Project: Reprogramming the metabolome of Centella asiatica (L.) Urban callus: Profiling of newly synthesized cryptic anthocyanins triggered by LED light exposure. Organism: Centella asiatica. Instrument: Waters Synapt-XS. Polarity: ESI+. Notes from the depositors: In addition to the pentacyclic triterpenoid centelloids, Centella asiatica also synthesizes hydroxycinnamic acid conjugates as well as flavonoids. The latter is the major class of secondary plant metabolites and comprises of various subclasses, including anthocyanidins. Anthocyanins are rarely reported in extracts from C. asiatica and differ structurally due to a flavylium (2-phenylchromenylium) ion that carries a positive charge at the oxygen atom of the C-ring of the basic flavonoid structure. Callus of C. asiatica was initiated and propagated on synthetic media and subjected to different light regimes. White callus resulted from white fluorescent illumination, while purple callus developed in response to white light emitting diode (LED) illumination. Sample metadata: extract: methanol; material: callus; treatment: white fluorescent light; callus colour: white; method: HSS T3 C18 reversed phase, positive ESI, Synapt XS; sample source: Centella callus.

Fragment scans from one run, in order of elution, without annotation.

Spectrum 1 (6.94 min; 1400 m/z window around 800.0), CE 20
strong (>30%): 147.0562 163.0522 287.0728 287.0873
medium (5-30%): 288.0630 288.0807 449.1384 449.1537

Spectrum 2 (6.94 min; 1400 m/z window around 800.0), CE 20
strong (>30%): 147.0584 163.0522 287.0770
medium (5-30%): 147.0508 147.0656 287.1315 288.0659 288.0774 288.0864 449.1546

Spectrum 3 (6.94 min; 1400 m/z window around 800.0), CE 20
strong (>30%): 147.0566 163.0505 287.0793
medium (5-30%): 287.1058 288.0606 288.0867 288.1075
weak (<5%): 287.1195

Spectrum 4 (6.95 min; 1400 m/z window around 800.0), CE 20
strong (>30%): 147.0554 163.0522 287.0687 287.0844
medium (5-30%): 163.0445 163.0600 287.1124 288.0783 288.1005 449.1487 449.1677

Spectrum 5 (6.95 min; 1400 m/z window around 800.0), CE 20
strong (>30%): 147.0579 163.0515 287.0583 287.0793
medium (5-30%): 449.1423

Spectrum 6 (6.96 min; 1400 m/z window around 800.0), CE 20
strong (>30%): 147.0556 147.0656 163.0537 287.0598 287.0807
medium (5-30%): 287.1079 288.0697 288.0865
weak (<5%): 287.0224

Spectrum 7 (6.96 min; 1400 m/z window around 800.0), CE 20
strong (>30%): 147.0561 163.0497 163.0567 287.0758
medium (5-30%): 147.0417 288.0742 288.0912 449.1290 449.1509 449.1689

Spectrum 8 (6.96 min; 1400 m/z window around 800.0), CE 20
strong (>30%): 147.0572 163.0541 287.0750
medium (5-30%): 163.0648 287.1013 288.0630 288.0829 449.1669

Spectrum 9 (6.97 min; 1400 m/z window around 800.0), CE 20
strong (>30%): 147.0571 163.0524 287.0719
medium (5-30%): 147.0414 287.1122 288.0822

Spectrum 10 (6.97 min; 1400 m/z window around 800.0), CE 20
strong (>30%): 147.0568 163.0528 287.0808
medium (5-30%): 287.0453 288.0592 288.0732 449.1409 449.1573
weak (<5%): 287.0319

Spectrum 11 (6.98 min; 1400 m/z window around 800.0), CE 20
strong (>30%): 147.0544 147.0608 163.0523 287.0472 287.0827
medium (5-30%): 288.0726 288.0829 288.0939 449.1356 449.1530

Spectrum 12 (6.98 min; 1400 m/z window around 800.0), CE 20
strong (>30%): 147.0562 163.0513 287.0683 287.0820
medium (5-30%): 287.0248 287.1197 288.0631 288.0880 449.1454 449.1678
